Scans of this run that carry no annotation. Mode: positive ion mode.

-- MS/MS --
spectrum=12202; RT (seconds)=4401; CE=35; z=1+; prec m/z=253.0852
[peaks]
ion at 130.049, 16; ion at 150.965, 100; ion at 151.922, 100;
ion at 152.865, 45; ion at 198.034, 15; ion at 226.184, 18;
ion at 227.201, 19; ion at 237.230, 16; ion at 239.158, 37;
ion at 240.010, 31

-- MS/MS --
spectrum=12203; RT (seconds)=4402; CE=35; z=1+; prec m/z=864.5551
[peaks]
ion at 606.257, 9; ion at 646.278, 26; ion at 706.403, 27;
ion at 724.532, 12; ion at 728.475, 28; ion at 746.398, 50;
ion at 764.594, 39; ion at 810.666, 7; ion at 828.461, 58;
ion at 846.489, 100

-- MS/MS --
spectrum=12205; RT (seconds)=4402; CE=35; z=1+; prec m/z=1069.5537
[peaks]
ion at 940.856, 17; ion at 983.062, 100; ion at 992.572, 44

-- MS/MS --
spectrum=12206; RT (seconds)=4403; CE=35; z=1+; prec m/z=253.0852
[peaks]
ion at 128.953, 7; ion at 130.058, 9; ion at 150.975, 100;
ion at 151.999, 89; ion at 153.048, 20; ion at 168.113, 9;
ion at 198.058, 8; ion at 226.118, 19; ion at 239.144, 41;
ion at 240.249, 7

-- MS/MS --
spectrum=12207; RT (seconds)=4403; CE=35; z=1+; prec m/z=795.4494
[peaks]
ion at 283.319, 5; ion at 381.286, 5; ion at 421.205, 21;
ion at 437.346, 5; ion at 439.405, 54; ion at 531.483, 7;
ion at 597.355, 100; ion at 614.875, 15; ion at 751.061, 7;
ion at 778.949, 4

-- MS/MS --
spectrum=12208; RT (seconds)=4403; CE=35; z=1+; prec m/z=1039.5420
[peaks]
ion at 661.655, 100; ion at 665.159, 30; ion at 721.862, 33;
ion at 729.633, 37; ion at 789.082, 61; ion at 841.453, 49;
ion at 879.331, 51; ion at 983.672, 39; ion at 1024.762, 69

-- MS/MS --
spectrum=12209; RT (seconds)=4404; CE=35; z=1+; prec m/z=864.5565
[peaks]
ion at 606.126, 12; ion at 646.597, 34; ion at 688.264, 12;
ion at 706.356, 26; ion at 724.525, 16; ion at 728.513, 23;
ion at 746.561, 93; ion at 764.497, 30; ion at 828.618, 36;
ion at 846.626, 100

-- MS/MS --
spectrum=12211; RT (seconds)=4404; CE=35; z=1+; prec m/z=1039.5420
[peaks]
ion at 824.856, 54; ion at 825.503, 100; ion at 844.172, 56;
ion at 867.558, 28; ion at 869.042, 48; ion at 910.081, 85;
ion at 925.698, 44; ion at 962.446, 100; ion at 1000.924, 33;
ion at 1021.522, 53

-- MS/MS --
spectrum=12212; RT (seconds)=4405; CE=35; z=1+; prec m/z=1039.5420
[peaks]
ion at 528.568, 51; ion at 570.569, 74; ion at 882.686, 100

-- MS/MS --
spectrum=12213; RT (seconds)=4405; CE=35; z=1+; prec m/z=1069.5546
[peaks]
ion at 307.967, 100; ion at 441.862, 16; ion at 642.809, 21;
ion at 692.541, 56; ion at 743.952, 23; ion at 752.679, 78;
ion at 786.450, 25; ion at 991.961, 47; ion at 1052.110, 40

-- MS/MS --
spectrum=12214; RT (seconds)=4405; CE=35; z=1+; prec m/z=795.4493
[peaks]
ion at 319.943, 11; ion at 333.241, 17; ion at 421.263, 51;
ion at 439.469, 57; ion at 536.281, 9; ion at 567.615, 4;
ion at 597.287, 100; ion at 615.258, 30

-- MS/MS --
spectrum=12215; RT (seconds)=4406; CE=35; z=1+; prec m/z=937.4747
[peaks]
ion at 567.056, 50; ion at 671.578, 46; ion at 724.835, 49;
ion at 810.443, 53; ion at 831.864, 23; ion at 844.403, 100;
ion at 846.815, 30; ion at 901.305, 46; ion at 919.522, 66;
ion at 920.439, 24

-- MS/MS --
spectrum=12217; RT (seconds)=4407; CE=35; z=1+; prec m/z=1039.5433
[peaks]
ion at 349.172, 62; ion at 394.017, 22; ion at 578.985, 52;
ion at 666.500, 54; ion at 846.945, 100; ion at 935.429, 54;
ion at 1011.667, 88

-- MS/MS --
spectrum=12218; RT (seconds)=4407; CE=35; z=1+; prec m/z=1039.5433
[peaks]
ion at 357.386, 67; ion at 496.228, 83; ion at 541.732, 68;
ion at 694.337, 43; ion at 714.374, 73; ion at 715.457, 100;
ion at 826.218, 39; ion at 894.263, 43; ion at 924.314, 90;
ion at 926.642, 80

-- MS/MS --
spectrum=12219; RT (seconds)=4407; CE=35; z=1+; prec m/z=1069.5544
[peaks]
ion at 874.432, 26; ion at 921.979, 100; ion at 974.500, 75;
ion at 1015.271, 60; ion at 1051.543, 38

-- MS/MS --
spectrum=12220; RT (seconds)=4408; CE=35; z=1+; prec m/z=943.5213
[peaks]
ion at 543.461, 100; ion at 779.469, 39

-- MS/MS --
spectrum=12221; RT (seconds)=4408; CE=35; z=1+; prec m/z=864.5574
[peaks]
ion at 606.422, 17; ion at 646.449, 24; ion at 688.250, 12;
ion at 706.333, 21; ion at 728.517, 37; ion at 746.633, 37;
ion at 764.478, 25; ion at 810.550, 15; ion at 828.644, 45;
ion at 846.542, 100

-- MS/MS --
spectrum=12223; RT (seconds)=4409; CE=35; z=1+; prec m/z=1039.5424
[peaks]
ion at 689.297, 51; ion at 696.368, 91; ion at 1000.984, 71;
ion at 1003.297, 21; ion at 1021.199, 42; ion at 1021.899, 93;
ion at 1029.004, 100

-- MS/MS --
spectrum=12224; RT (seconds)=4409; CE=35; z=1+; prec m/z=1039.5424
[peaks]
ion at 277.306, 38; ion at 578.625, 31; ion at 774.225, 59;
ion at 856.831, 26; ion at 904.069, 86; ion at 945.098, 23;
ion at 1010.181, 100

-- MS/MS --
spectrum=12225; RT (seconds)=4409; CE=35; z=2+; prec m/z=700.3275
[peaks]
ion at 411.446, 100; ion at 457.700, 26; ion at 679.650, 31;
ion at 1123.636, 81

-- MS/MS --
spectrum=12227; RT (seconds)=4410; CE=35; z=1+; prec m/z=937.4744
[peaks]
ion at 423.100, 38; ion at 599.635, 31; ion at 721.458, 35;
ion at 798.107, 61; ion at 803.306, 31; ion at 805.274, 54;
ion at 854.736, 57; ion at 893.242, 46; ion at 898.538, 100;
ion at 919.231, 32

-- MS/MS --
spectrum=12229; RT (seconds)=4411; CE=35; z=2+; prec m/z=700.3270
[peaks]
ion at 287.336, 26; ion at 402.211, 24; ion at 472.419, 54;
ion at 524.223, 62; ion at 585.719, 22; ion at 607.339, 32;
ion at 664.164, 100; ion at 683.549, 78; ion at 725.220, 29;
ion at 882.579, 42

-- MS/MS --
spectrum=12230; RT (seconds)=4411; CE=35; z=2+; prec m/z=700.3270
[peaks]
ion at 331.287, 78; ion at 335.241, 52; ion at 549.523, 30;
ion at 627.346, 100; ion at 628.464, 29; ion at 653.926, 85;
ion at 664.007, 65; ion at 683.090, 56; ion at 1068.643, 48;
ion at 1070.255, 26

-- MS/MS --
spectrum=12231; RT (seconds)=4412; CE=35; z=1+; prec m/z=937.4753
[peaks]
ion at 423.299, 49; ion at 585.206, 32; ion at 617.609, 55;
ion at 725.156, 77; ion at 782.907, 41; ion at 791.857, 17;
ion at 833.525, 18; ion at 845.196, 21; ion at 895.557, 40;
ion at 919.605, 100

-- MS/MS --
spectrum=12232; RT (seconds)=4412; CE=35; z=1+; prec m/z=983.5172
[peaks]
ion at 444.029, 100; ion at 560.176, 74; ion at 593.612, 34;
ion at 606.118, 77; ion at 727.573, 46; ion at 783.154, 63;
ion at 797.561, 77; ion at 857.073, 94; ion at 863.126, 78

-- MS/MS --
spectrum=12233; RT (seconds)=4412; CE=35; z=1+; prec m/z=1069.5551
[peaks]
ion at 289.708, 100; ion at 516.812, 40; ion at 969.218, 35;
ion at 1014.230, 38; ion at 1025.466, 51; ion at 1034.380, 28

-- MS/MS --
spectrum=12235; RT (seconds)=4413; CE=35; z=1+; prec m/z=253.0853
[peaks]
ion at 118.139, 3; ion at 129.030, 12; ion at 151.022, 100;
ion at 152.014, 12; ion at 185.120, 9; ion at 193.066, 5;
ion at 225.073, 13; ion at 238.155, 19

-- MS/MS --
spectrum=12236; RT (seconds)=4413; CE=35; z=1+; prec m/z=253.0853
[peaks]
ion at 128.924, 8; ion at 150.991, 100; ion at 152.045, 22;
ion at 166.988, 5; ion at 183.157, 5; ion at 186.140, 4;
ion at 225.228, 11; ion at 226.096, 9; ion at 238.074, 26;
ion at 239.142, 11

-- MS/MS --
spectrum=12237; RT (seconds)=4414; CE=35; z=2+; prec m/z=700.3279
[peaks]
ion at 406.095, 16; ion at 444.913, 16; ion at 459.460, 16;
ion at 547.737, 17; ion at 594.813, 39; ion at 618.279, 17;
ion at 624.768, 25; ion at 645.237, 17; ion at 682.242, 55;
ion at 683.415, 100

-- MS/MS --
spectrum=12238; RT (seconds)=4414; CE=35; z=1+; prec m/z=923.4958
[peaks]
ion at 365.318, 42; ion at 503.276, 33; ion at 565.966, 54;
ion at 567.114, 66; ion at 581.042, 100; ion at 672.436, 24;
ion at 725.162, 70; ion at 789.833, 38; ion at 878.766, 81;
ion at 905.229, 44

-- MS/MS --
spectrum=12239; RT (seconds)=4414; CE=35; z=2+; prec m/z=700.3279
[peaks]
ion at 251.262, 16; ion at 331.080, 29; ion at 417.201, 29;
ion at 433.024, 26; ion at 520.948, 23; ion at 682.317, 41;
ion at 683.086, 36; ion at 923.327, 64; ion at 1069.167, 100;
ion at 1091.437, 18

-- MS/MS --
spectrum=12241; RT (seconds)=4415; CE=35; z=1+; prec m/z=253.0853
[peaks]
ion at 128.876, 8; ion at 150.992, 100; ion at 151.975, 11;
ion at 165.038, 7; ion at 185.094, 7; ion at 217.150, 4;
ion at 225.081, 13; ion at 226.168, 6; ion at 235.275, 7;
ion at 238.050, 20

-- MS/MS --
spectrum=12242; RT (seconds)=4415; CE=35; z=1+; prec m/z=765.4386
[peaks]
ion at 274.816, 10; ion at 284.051, 15; ion at 433.462, 14;
ion at 439.379, 100; ion at 457.160, 10; ion at 590.887, 10;
ion at 597.564, 15; ion at 632.675, 15; ion at 634.042, 10;
ion at 747.066, 49

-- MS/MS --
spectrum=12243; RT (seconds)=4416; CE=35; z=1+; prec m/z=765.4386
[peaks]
ion at 410.283, 11; ion at 421.251, 42; ion at 439.795, 31;
ion at 440.693, 11; ion at 598.191, 74; ion at 615.606, 100;
ion at 716.749, 58; ion at 748.482, 24

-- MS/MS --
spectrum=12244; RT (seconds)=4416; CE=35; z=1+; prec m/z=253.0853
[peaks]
ion at 123.120, 4; ion at 128.908, 7; ion at 150.945, 100;
ion at 151.874, 24; ion at 179.132, 4; ion at 185.173, 5;
ion at 225.141, 3; ion at 225.985, 6; ion at 238.129, 17;
ion at 239.116, 10

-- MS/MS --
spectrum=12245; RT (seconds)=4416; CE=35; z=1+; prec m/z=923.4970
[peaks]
ion at 325.325, 14; ion at 377.267, 7; ion at 423.325, 72;
ion at 549.463, 8; ion at 567.008, 55; ion at 581.161, 66;
ion at 599.750, 7; ion at 725.253, 100; ion at 743.258, 28;
ion at 880.065, 9

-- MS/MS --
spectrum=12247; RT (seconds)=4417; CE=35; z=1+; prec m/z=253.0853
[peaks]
ion at 129.049, 13; ion at 150.975, 100; ion at 155.197, 4;
ion at 167.115, 11; ion at 171.176, 5; ion at 178.944, 7;
ion at 197.077, 8; ion at 206.896, 5; ion at 225.161, 14;
ion at 238.192, 18

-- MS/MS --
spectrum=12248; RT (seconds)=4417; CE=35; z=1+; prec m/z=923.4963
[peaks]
ion at 405.350, 22; ion at 423.390, 85; ion at 549.151, 11;
ion at 567.107, 35; ion at 580.798, 12; ion at 581.443, 76;
ion at 599.266, 7; ion at 725.169, 100; ion at 742.731, 11;
ion at 743.502, 10

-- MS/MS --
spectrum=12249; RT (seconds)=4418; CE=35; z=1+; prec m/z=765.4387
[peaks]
ion at 291.347, 33; ion at 437.687, 42; ion at 439.044, 81;
ion at 456.879, 53; ion at 570.993, 63; ion at 597.486, 100;
ion at 614.947, 56; ion at 719.205, 45; ion at 721.564, 55;
ion at 747.235, 65

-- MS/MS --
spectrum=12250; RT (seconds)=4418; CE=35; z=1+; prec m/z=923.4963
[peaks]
ion at 406.378, 39; ion at 423.411, 75; ion at 424.287, 37;
ion at 567.767, 100; ion at 568.424, 24; ion at 581.537, 44;
ion at 582.452, 41; ion at 725.183, 36; ion at 726.020, 66;
ion at 744.032, 71

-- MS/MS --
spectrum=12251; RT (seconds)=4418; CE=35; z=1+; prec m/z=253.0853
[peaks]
ion at 129.022, 10; ion at 151.024, 100; ion at 152.032, 13;
ion at 197.121, 8; ion at 225.094, 13; ion at 238.139, 19;
ion at 239.149, 7

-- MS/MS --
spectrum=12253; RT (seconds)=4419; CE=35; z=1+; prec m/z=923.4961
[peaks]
ion at 421.902, 15; ion at 423.368, 44; ion at 567.022, 16;
ion at 568.020, 18; ion at 581.359, 57; ion at 582.450, 53;
ion at 599.437, 30; ion at 600.365, 38; ion at 726.049, 100;
ion at 879.386, 18

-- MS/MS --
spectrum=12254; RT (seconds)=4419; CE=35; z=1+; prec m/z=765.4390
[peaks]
ion at 439.098, 100; ion at 451.244, 20; ion at 512.464, 12;
ion at 597.256, 80; ion at 603.182, 14; ion at 679.634, 19;
ion at 705.319, 15; ion at 710.646, 15; ion at 724.790, 12;
ion at 747.066, 47

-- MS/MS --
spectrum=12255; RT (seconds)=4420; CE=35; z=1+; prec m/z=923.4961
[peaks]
ion at 423.768, 95; ion at 424.503, 63; ion at 425.298, 96;
ion at 567.246, 60; ion at 568.439, 79; ion at 583.426, 76;
ion at 725.097, 62; ion at 725.819, 46; ion at 726.694, 100;
ion at 727.494, 58

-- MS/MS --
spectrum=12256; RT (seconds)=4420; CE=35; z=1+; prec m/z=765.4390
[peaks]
ion at 407.953, 21; ion at 440.459, 13; ion at 473.360, 13;
ion at 518.587, 18; ion at 664.622, 100; ion at 700.290, 16;
ion at 718.483, 19; ion at 722.765, 86; ion at 748.218, 48;
ion at 749.128, 64

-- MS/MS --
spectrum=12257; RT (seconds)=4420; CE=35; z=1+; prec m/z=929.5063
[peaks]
ion at 306.236, 43; ion at 409.302, 92; ion at 528.174, 90;
ion at 529.287, 100; ion at 565.054, 39; ion at 650.571, 69;
ion at 765.177, 84; ion at 767.243, 48; ion at 885.981, 82;
ion at 913.308, 59

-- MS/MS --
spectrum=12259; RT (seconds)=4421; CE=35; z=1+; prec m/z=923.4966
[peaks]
ion at 423.406, 41; ion at 566.987, 11; ion at 567.771, 21;
ion at 568.375, 21; ion at 581.284, 51; ion at 582.352, 78;
ion at 599.322, 14; ion at 725.494, 28; ion at 726.308, 100;
ion at 743.942, 28

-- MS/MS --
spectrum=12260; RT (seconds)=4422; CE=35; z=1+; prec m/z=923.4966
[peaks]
ion at 325.196, 41; ion at 397.790, 40; ion at 406.363, 72;
ion at 423.489, 96; ion at 425.455, 35; ion at 568.344, 69;
ion at 581.739, 100; ion at 582.482, 90; ion at 583.499, 49;
ion at 726.608, 93

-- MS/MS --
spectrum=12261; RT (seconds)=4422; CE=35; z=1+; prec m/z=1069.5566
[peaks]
ion at 405.216, 32; ion at 659.470, 24; ion at 848.812, 24;
ion at 1014.667, 100; ion at 1048.879, 39

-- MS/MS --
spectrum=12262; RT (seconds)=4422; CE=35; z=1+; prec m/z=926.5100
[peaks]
ion at 423.447, 19; ion at 582.746, 40; ion at 583.415, 29;
ion at 584.587, 71; ion at 599.706, 23; ion at 727.583, 100;
ion at 745.117, 33; ion at 771.804, 20; ion at 830.914, 23;
ion at 890.881, 21

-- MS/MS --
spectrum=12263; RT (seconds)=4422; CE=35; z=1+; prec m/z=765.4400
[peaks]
ion at 435.292, 32; ion at 440.428, 100; ion at 615.157, 52;
ion at 620.684, 23; ion at 625.982, 23; ion at 706.411, 14;
ion at 730.505, 20; ion at 742.854, 50; ion at 748.074, 67;
ion at 748.801, 40

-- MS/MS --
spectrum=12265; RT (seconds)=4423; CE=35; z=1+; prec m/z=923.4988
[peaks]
ion at 423.478, 30; ion at 424.387, 92; ion at 550.243, 31;
ion at 567.995, 34; ion at 569.079, 59; ion at 583.286, 58;
ion at 600.695, 29; ion at 727.136, 100; ion at 745.236, 26;
ion at 763.133, 26

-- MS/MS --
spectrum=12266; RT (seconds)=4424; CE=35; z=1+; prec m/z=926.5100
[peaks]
ion at 423.357, 32; ion at 424.329, 100; ion at 425.378, 78;
ion at 552.410, 24; ion at 563.494, 23; ion at 569.194, 33;
ion at 726.276, 35; ion at 727.253, 42; ion at 728.425, 59;
ion at 745.769, 25

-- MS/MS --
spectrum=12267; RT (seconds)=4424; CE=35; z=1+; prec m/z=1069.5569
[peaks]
ion at 575.822, 29; ion at 699.575, 100; ion at 951.791, 42;
ion at 979.274, 23

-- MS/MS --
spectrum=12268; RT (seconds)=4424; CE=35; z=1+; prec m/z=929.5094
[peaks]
ion at 423.390, 23; ion at 527.359, 15; ion at 528.373, 57;
ion at 529.555, 29; ion at 557.517, 25; ion at 591.269, 15;
ion at 767.461, 100; ion at 784.053, 40

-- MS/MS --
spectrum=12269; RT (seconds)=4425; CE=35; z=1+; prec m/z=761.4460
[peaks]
ion at 491.362, 15; ion at 504.957, 12; ion at 540.570, 14;
ion at 545.058, 11; ion at 547.373, 14; ion at 575.737, 12;
ion at 585.636, 7; ion at 627.399, 20; ion at 700.247, 6;
ion at 743.479, 100

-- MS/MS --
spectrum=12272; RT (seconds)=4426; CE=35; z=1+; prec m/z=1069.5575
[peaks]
ion at 451.975, 12; ion at 643.599, 100; ion at 773.997, 61;
ion at 991.659, 26; ion at 1009.118, 30

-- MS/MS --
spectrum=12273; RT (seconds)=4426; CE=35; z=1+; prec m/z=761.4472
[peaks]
ion at 264.882, 6; ion at 441.686, 12; ion at 489.298, 12;
ion at 546.528, 6; ion at 566.154, 6; ion at 567.381, 7;
ion at 643.354, 14; ion at 743.554, 100; ion at 744.321, 5;
ion at 744.957, 8

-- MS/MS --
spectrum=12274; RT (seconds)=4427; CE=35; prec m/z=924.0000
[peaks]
ion at 405.410, 16; ion at 423.310, 89; ion at 441.347, 6;
ion at 549.215, 13; ion at 567.147, 65; ion at 581.445, 70;
ion at 585.248, 8; ion at 599.474, 18; ion at 725.183, 100;
ion at 742.986, 26

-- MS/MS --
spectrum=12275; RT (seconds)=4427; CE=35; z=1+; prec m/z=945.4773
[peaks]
ion at 343.198, 30; ion at 361.190, 100; ion at 607.265, 9;
ion at 730.023, 8; ion at 783.807, 31; ion at 845.673, 58;
ion at 846.464, 12; ion at 869.641, 24; ion at 899.755, 7;
ion at 921.706, 8

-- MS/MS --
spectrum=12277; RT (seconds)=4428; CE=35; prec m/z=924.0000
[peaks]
ion at 405.416, 23; ion at 423.433, 93; ion at 441.303, 7;
ion at 549.228, 9; ion at 566.979, 75; ion at 581.348, 80;
ion at 585.048, 8; ion at 599.403, 23; ion at 725.256, 100;
ion at 743.013, 30

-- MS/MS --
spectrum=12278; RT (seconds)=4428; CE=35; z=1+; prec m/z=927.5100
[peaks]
ion at 424.369, 21; ion at 426.394, 32; ion at 527.249, 29;
ion at 569.617, 58; ion at 584.423, 32; ion at 603.726, 21;
ion at 729.017, 100; ion at 746.234, 23; ion at 747.283, 73;
ion at 765.606, 50

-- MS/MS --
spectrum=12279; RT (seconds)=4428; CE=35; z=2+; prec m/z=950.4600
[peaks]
ion at 779.029, 16; ion at 780.915, 13; ion at 859.765, 22;
ion at 976.193, 9; ion at 982.633, 10; ion at 1792.378, 83;
ion at 1881.871, 100; ion at 1886.823, 29; ion at 1890.226, 27;
ion at 1894.283, 12

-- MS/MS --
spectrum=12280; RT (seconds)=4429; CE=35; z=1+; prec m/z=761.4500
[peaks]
ion at 313.347, 26; ion at 505.339, 22; ion at 610.153, 23;
ion at 617.358, 22; ion at 622.297, 77; ion at 642.368, 59;
ion at 643.582, 84; ion at 680.471, 34; ion at 730.599, 41;
ion at 743.528, 100

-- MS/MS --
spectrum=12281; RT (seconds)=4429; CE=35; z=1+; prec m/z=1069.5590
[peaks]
ion at 392.149, 30; ion at 1013.208, 62; ion at 1051.503, 100

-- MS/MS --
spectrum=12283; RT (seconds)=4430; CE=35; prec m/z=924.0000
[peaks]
ion at 405.329, 18; ion at 423.332, 91; ion at 441.260, 10;
ion at 567.130, 68; ion at 581.324, 77; ion at 585.126, 11;
ion at 599.341, 22; ion at 725.173, 100; ion at 742.799, 18;
ion at 743.421, 14

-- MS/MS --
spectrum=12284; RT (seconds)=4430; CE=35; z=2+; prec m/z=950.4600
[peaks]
ion at 780.640, 7; ion at 859.678, 66; ion at 877.636, 7;
ion at 1609.978, 7; ion at 1610.681, 9; ion at 1832.862, 100;
ion at 1836.546, 13; ion at 1839.798, 7; ion at 1850.915, 7;
ion at 1881.450, 15

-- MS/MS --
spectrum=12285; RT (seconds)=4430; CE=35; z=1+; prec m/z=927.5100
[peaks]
ion at 425.164, 94; ion at 426.424, 100; ion at 568.206, 51;
ion at 582.510, 49; ion at 583.382, 73; ion at 585.436, 80;
ion at 727.278, 73; ion at 728.243, 46; ion at 729.184, 82;
ion at 747.322, 63

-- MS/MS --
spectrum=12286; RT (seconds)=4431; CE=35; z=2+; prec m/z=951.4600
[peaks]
ion at 780.201, 32; ion at 781.163, 33; ion at 860.895, 100;
ion at 869.462, 43; ion at 878.801, 49; ion at 977.521, 33;
ion at 1612.711, 33; ion at 1613.674, 34; ion at 1898.760, 91;
ion at 1899.363, 37

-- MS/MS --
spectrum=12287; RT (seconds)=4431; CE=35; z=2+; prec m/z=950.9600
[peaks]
ion at 700.433, 14; ion at 779.361, 21; ion at 781.095, 48;
ion at 833.203, 23; ion at 860.221, 100; ion at 869.186, 33;
ion at 878.258, 67; ion at 887.353, 30; ion at 977.257, 55;
ion at 1611.678, 37

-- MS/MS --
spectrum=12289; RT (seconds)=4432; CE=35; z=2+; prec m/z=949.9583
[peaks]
ion at 859.912, 100; ion at 868.688, 54; ion at 886.868, 11;
ion at 1610.611, 27; ion at 1792.934, 32; ion at 1819.283, 10;
ion at 1876.300, 35; ion at 1878.959, 55; ion at 1881.712, 30;
ion at 1886.448, 69

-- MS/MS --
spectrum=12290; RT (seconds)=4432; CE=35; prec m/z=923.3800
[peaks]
ion at 423.315, 54; ion at 441.321, 20; ion at 549.412, 8;
ion at 567.111, 31; ion at 581.376, 100; ion at 599.501, 23;
ion at 634.590, 12; ion at 725.255, 49; ion at 743.364, 39;
ion at 761.302, 16

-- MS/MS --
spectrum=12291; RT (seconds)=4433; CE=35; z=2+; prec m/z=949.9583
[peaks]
ion at 700.172, 34; ion at 781.308, 46; ion at 833.175, 24;
ion at 851.295, 24; ion at 860.370, 100; ion at 869.354, 26;
ion at 923.127, 26; ion at 976.627, 28; ion at 977.304, 62;
ion at 1611.617, 28

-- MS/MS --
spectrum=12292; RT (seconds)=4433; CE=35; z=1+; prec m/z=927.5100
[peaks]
ion at 406.904, 75; ion at 423.306, 48; ion at 425.464, 100;
ion at 426.370, 44; ion at 569.175, 67; ion at 581.496, 54;
ion at 583.388, 95; ion at 727.177, 65; ion at 728.154, 78;
ion at 729.225, 50

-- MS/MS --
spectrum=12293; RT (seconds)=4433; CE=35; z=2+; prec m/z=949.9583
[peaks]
ion at 700.997, 30; ion at 779.198, 41; ion at 781.846, 53;
ion at 833.184, 36; ion at 860.658, 100; ion at 878.600, 48;
ion at 977.585, 77; ion at 978.514, 28; ion at 1612.266, 62;
ion at 1886.814, 36

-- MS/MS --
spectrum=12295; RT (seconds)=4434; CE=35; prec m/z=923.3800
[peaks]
ion at 405.009, 14; ion at 423.404, 87; ion at 441.208, 13;
ion at 566.897, 44; ion at 581.498, 42; ion at 585.352, 12;
ion at 599.303, 14; ion at 725.214, 100; ion at 743.269, 18;
ion at 761.131, 21

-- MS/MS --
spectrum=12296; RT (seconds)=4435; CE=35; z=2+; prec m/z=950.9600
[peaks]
ion at 779.091, 79; ion at 781.261, 42; ion at 833.093, 40;
ion at 860.157, 100; ion at 869.233, 80; ion at 878.197, 46;
ion at 887.240, 41; ion at 977.435, 84; ion at 1103.213, 50;
ion at 1611.557, 81

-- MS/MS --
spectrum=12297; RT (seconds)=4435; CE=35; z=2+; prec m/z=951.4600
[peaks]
ion at 779.281, 47; ion at 781.810, 73; ion at 860.928, 50;
ion at 869.662, 61; ion at 878.742, 73; ion at 887.870, 43;
ion at 977.430, 100; ion at 978.340, 75; ion at 1612.659, 74;
ion at 1830.953, 93

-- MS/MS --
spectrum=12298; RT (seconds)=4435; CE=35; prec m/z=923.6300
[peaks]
ion at 405.335, 19; ion at 423.346, 100; ion at 549.144, 11;
ion at 566.999, 64; ion at 581.349, 78; ion at 584.828, 8;
ion at 599.406, 20; ion at 724.689, 14; ion at 725.292, 92;
ion at 743.010, 32

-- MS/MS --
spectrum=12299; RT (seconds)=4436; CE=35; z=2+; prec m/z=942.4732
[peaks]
ion at 953.184, 6; ion at 1732.822, 7; ion at 1757.058, 5;
ion at 1805.306, 5; ion at 1818.742, 30; ion at 1849.907, 52;
ion at 1850.861, 6; ion at 1861.960, 100; ion at 1883.075, 31;
ion at 1884.051, 27

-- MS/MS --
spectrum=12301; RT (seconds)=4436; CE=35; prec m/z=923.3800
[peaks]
ion at 349.316, 9; ion at 405.369, 11; ion at 423.399, 81;
ion at 566.712, 33; ion at 581.551, 49; ion at 585.012, 18;
ion at 599.478, 44; ion at 616.115, 8; ion at 725.189, 100;
ion at 743.345, 15

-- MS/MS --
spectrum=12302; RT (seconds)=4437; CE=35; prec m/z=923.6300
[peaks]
ion at 405.342, 18; ion at 423.398, 96; ion at 441.146, 8;
ion at 566.441, 7; ion at 567.047, 66; ion at 581.335, 82;
ion at 584.886, 9; ion at 599.306, 23; ion at 725.144, 100;
ion at 743.114, 22

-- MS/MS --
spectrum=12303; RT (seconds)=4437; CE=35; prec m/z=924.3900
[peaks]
ion at 405.406, 17; ion at 423.374, 86; ion at 441.221, 8;
ion at 549.172, 9; ion at 567.091, 59; ion at 581.329, 77;
ion at 584.996, 10; ion at 599.305, 21; ion at 725.157, 100;
ion at 743.130, 22

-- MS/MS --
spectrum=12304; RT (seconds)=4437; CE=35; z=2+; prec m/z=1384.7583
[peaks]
ion at 1855.842, 15; ion at 1899.454, 34; ion at 1903.575, 11;
ion at 1917.398, 22; ion at 1920.660, 100; ion at 1937.374, 64;
ion at 1948.098, 74; ion at 1979.984, 21; ion at 1992.551, 24;
ion at 1995.485, 27

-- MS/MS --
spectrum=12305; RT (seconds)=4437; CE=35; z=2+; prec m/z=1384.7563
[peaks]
ion at 1800.756, 38; ion at 1902.796, 24; ion at 1931.703, 32;
ion at 1952.150, 27; ion at 1964.490, 15; ion at 1965.226, 58;
ion at 1968.208, 34; ion at 1973.882, 18; ion at 1977.362, 100;
ion at 1999.525, 47

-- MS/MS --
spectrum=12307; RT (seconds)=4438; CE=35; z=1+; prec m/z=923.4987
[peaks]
ion at 405.312, 23; ion at 423.392, 100; ion at 441.150, 9;
ion at 566.941, 68; ion at 581.327, 92; ion at 585.061, 8;
ion at 599.295, 20; ion at 724.689, 10; ion at 725.292, 83;
ion at 743.166, 22

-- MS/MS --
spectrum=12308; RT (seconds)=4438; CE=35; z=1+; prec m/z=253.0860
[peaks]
ion at 129.025, 14; ion at 150.940, 100; ion at 151.967, 11;
ion at 169.065, 5; ion at 179.204, 5; ion at 185.163, 7;
ion at 197.038, 13; ion at 225.063, 17; ion at 235.242, 4;
ion at 238.106, 24

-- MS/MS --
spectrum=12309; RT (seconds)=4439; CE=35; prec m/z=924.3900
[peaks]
ion at 405.423, 18; ion at 423.395, 85; ion at 441.386, 5;
ion at 549.061, 10; ion at 567.021, 66; ion at 581.404, 69;
ion at 599.311, 20; ion at 725.199, 100; ion at 742.464, 5;
ion at 743.078, 24

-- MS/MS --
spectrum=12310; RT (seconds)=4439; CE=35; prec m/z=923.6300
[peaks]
ion at 405.274, 17; ion at 423.330, 91; ion at 441.420, 8;
ion at 549.394, 8; ion at 566.973, 52; ion at 581.321, 71;
ion at 584.968, 10; ion at 599.380, 20; ion at 725.197, 100;
ion at 743.058, 27

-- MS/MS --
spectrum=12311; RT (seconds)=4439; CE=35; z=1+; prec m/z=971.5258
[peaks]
ion at 627.204, 64; ion at 712.171, 80; ion at 755.992, 94;
ion at 941.837, 42; ion at 961.640, 100

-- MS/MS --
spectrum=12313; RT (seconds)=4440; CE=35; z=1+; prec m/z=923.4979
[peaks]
ion at 405.336, 18; ion at 423.332, 95; ion at 441.195, 9;
ion at 566.547, 12; ion at 567.211, 46; ion at 581.453, 99;
ion at 599.392, 26; ion at 725.210, 100; ion at 742.760, 14;
ion at 743.366, 15

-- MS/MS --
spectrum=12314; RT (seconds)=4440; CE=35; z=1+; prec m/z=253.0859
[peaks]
ion at 129.071, 4; ion at 150.964, 100; ion at 152.073, 6;
ion at 155.057, 3; ion at 167.111, 4; ion at 185.148, 4;
ion at 197.069, 4; ion at 225.155, 15; ion at 235.288, 16;
ion at 238.117, 16

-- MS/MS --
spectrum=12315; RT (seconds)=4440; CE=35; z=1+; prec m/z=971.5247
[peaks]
ion at 801.462, 17; ion at 908.191, 100; ion at 938.227, 44

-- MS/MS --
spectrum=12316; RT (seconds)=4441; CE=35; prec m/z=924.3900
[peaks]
ion at 405.386, 17; ion at 423.350, 88; ion at 441.382, 7;
ion at 549.190, 9; ion at 567.044, 64; ion at 581.366, 70;
ion at 585.042, 8; ion at 599.321, 20; ion at 725.188, 100;
ion at 743.050, 24

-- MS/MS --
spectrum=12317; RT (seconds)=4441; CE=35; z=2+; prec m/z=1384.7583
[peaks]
ion at 1897.753, 12; ion at 1911.600, 10; ion at 1962.792, 34;
ion at 1965.909, 25; ion at 1970.328, 100; ion at 1990.821, 21;
ion at 1992.658, 21; ion at 1993.613, 11; ion at 1995.574, 36;
ion at 1999.946, 19

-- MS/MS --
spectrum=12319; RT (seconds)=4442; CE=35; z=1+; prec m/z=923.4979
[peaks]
ion at 405.380, 19; ion at 423.327, 100; ion at 566.530, 12;
ion at 567.144, 55; ion at 581.400, 82; ion at 584.970, 8;
ion at 599.365, 21; ion at 724.571, 9; ion at 725.264, 80;
ion at 743.014, 19

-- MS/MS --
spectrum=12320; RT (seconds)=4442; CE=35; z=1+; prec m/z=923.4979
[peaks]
ion at 423.361, 100; ion at 424.477, 60; ion at 567.043, 70;
ion at 568.159, 45; ion at 581.388, 74; ion at 582.387, 61;
ion at 599.310, 21; ion at 725.167, 87; ion at 726.170, 82;
ion at 743.037, 29

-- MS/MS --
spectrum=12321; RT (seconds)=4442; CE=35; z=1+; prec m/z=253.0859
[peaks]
ion at 129.103, 8; ion at 151.043, 100; ion at 152.028, 10;
ion at 166.856, 9; ion at 183.057, 10; ion at 192.056, 8;
ion at 196.965, 7; ion at 225.180, 25; ion at 235.162, 30;
ion at 238.101, 44

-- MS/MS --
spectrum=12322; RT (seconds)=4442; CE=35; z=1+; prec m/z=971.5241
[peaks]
ion at 377.185, 36; ion at 584.463, 26; ion at 633.276, 45;
ion at 657.605, 38; ion at 690.265, 73; ion at 757.539, 81;
ion at 773.655, 31; ion at 801.717, 45; ion at 934.074, 100;
ion at 961.575, 59

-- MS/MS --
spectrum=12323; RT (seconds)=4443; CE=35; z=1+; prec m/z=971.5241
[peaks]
ion at 621.607, 86; ion at 701.627, 64; ion at 909.250, 96;
ion at 918.545, 39; ion at 936.467, 100

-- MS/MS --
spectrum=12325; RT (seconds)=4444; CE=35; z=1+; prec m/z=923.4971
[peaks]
ion at 405.378, 23; ion at 423.411, 100; ion at 424.421, 55;
ion at 567.147, 64; ion at 568.169, 41; ion at 581.381, 81;
ion at 582.378, 57; ion at 725.145, 99; ion at 726.182, 76;
ion at 743.159, 25

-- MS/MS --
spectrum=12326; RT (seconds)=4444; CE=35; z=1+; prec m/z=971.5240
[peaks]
ion at 541.014, 35; ion at 612.867, 100

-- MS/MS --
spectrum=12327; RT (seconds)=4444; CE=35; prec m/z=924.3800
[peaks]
ion at 405.379, 17; ion at 423.365, 84; ion at 441.451, 6;
ion at 549.146, 9; ion at 567.021, 65; ion at 581.360, 73;
ion at 584.946, 10; ion at 599.475, 17; ion at 725.174, 100;
ion at 743.106, 23

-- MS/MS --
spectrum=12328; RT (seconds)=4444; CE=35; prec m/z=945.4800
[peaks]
ion at 269.108, 16; ion at 281.169, 8; ion at 299.089, 26;
ion at 343.158, 54; ion at 361.094, 100; ion at 607.458, 20;
ion at 783.500, 24; ion at 784.357, 7; ion at 845.525, 65;
ion at 865.658, 8

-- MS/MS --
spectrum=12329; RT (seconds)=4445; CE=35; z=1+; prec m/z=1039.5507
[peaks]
ion at 565.645, 100; ion at 807.725, 79

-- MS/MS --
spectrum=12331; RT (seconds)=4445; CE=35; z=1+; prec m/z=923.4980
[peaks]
ion at 405.419, 16; ion at 423.367, 86; ion at 441.333, 8;
ion at 549.322, 9; ion at 566.489, 9; ion at 567.111, 60;
ion at 581.338, 74; ion at 599.430, 18; ion at 725.148, 100;
ion at 743.067, 23

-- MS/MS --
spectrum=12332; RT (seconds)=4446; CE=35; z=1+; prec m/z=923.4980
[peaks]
ion at 407.447, 24; ion at 423.264, 31; ion at 425.459, 47;
ion at 567.043, 42; ion at 569.037, 45; ion at 581.482, 36;
ion at 582.625, 58; ion at 583.480, 64; ion at 727.203, 100;
ion at 745.192, 34

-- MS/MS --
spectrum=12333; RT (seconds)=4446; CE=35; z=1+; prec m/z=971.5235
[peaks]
ion at 573.508, 100; ion at 801.512, 67; ion at 956.833, 13

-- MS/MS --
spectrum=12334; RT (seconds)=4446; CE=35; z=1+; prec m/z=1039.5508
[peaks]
ion at 542.787, 22; ion at 703.003, 100; ion at 745.902, 68;
ion at 877.227, 25; ion at 1003.362, 20; ion at 1007.649, 69

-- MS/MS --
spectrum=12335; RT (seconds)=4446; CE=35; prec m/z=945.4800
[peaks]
ion at 268.985, 4; ion at 299.034, 4; ion at 343.140, 29;
ion at 361.135, 100; ion at 379.387, 6; ion at 607.440, 14;
ion at 783.522, 25; ion at 811.658, 21; ion at 845.693, 30;
ion at 927.798, 4

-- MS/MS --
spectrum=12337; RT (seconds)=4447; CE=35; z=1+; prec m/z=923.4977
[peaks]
ion at 423.154, 34; ion at 424.365, 70; ion at 425.496, 79;
ion at 567.272, 30; ion at 569.330, 40; ion at 582.364, 56;
ion at 583.450, 93; ion at 725.354, 38; ion at 726.536, 54;
ion at 727.349, 100

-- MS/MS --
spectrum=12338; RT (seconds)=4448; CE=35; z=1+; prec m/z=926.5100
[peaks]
ion at 424.465, 100; ion at 426.453, 36; ion at 567.939, 30;
ion at 569.186, 37; ion at 569.829, 32; ion at 583.413, 96;
ion at 584.439, 46; ion at 586.640, 38; ion at 727.182, 49;
ion at 728.196, 71

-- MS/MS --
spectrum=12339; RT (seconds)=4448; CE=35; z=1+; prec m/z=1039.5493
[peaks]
ion at 355.530, 30; ion at 961.515, 66; ion at 977.393, 100;
ion at 990.518, 66

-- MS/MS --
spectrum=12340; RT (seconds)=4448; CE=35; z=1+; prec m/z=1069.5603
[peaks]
ion at 560.902, 20; ion at 670.691, 22; ion at 1015.204, 57;
ion at 1051.122, 100

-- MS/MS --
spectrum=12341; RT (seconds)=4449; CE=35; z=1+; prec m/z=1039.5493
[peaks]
ion at 329.131, 74; ion at 915.578, 100; ion at 941.841, 26

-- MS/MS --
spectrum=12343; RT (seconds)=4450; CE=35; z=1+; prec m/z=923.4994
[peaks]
ion at 423.413, 51; ion at 424.471, 99; ion at 425.290, 32;
ion at 567.001, 53; ion at 569.101, 31; ion at 582.415, 42;
ion at 583.352, 33; ion at 725.966, 67; ion at 727.284, 100;
ion at 745.404, 39

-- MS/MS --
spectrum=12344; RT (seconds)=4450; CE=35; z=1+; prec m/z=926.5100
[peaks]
ion at 424.487, 38; ion at 425.355, 35; ion at 570.119, 96;
ion at 583.276, 47; ion at 601.442, 34; ion at 602.561, 34;
ion at 726.029, 100; ion at 727.306, 60; ion at 728.330, 49;
ion at 746.248, 70

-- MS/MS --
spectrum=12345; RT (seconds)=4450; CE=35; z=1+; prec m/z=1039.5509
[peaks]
ion at 704.502, 100; ion at 852.789, 34

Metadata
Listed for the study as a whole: food metagenome, blank sample
Acquired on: LTQ-FT (Thermo Fisher Scientific)
This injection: organism: food metagenome; food: Tofu
Dataset: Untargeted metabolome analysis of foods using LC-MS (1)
